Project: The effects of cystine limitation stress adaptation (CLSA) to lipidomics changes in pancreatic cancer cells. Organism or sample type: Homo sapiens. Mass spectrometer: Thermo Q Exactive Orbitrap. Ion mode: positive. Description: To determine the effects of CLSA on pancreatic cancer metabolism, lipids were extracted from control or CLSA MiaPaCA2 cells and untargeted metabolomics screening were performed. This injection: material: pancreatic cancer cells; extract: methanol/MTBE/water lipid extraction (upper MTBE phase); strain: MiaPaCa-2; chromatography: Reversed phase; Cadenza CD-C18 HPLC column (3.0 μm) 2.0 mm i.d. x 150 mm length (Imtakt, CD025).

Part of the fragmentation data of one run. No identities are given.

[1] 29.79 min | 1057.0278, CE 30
Mz:85.1018 y:9
Mz:88.1127 y:4
Mz:102.1282 y:100

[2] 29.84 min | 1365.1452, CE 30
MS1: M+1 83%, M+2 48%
Mz:102.1282 y:100

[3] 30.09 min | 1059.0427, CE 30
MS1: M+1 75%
Mz:85.1018 y:6
Mz:102.1282 y:100

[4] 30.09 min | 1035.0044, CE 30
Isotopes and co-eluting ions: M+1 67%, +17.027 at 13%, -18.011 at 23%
Mz:88.1127 y:100
Mz:102.1282 y:20

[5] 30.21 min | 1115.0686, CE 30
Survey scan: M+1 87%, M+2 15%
Mz:88.1127 y:100
Mz:97.2572 y:2
Mz:102.1282 y:6
Mz:184.1696 y:2

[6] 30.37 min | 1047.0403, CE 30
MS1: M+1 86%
Mz:85.1018 y:7
Mz:88.1127 y:6
Mz:102.1282 y:100

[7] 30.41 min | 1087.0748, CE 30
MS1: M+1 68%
Mz:85.1018 y:5
Mz:88.1128 y:4
Mz:102.1282 y:100

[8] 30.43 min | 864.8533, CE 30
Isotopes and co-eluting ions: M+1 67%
Mz:85.1018 y:13
Mz:102.1282 y:100

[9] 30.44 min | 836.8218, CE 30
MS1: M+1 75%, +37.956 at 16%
Mz:74.0971 y:100

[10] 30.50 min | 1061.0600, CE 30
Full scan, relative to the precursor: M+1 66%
Mz:85.1018 y:7
Mz:102.1282 y:100

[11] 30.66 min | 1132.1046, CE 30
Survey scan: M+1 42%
Mz:85.1019 y:8
Mz:102.1283 y:100
Mz:103.1316 y:8

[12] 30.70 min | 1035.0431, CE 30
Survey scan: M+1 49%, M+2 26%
Mz:85.1018 y:8
Mz:88.1127 y:4
Mz:102.1282 y:100

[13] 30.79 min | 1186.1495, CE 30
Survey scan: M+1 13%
Mz:85.1018 y:8
Mz:102.1282 y:100
Mz:103.1316 y:9

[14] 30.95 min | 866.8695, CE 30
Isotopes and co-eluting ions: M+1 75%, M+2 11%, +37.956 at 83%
Mz:85.1019 y:14
Mz:88.1127 y:6
Mz:102.1282 y:100

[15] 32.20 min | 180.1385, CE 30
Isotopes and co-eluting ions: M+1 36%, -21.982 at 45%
Mz:59.0500 y:1
Mz:68.9050 y:2
Mz:72.0452 y:1
Mz:87.0446 y:1
Mz:89.0603 y:2
Mz:101.0966 y:1
Mz:107.0707 y:2
Mz:123.0808 y:1
Mz:138.0913 y:1
Mz:162.0764 y:1
Mz:162.0915 y:1
Mz:162.1277 y:2
Mz:163.1329 y:1
Mz:180.1384 y:100
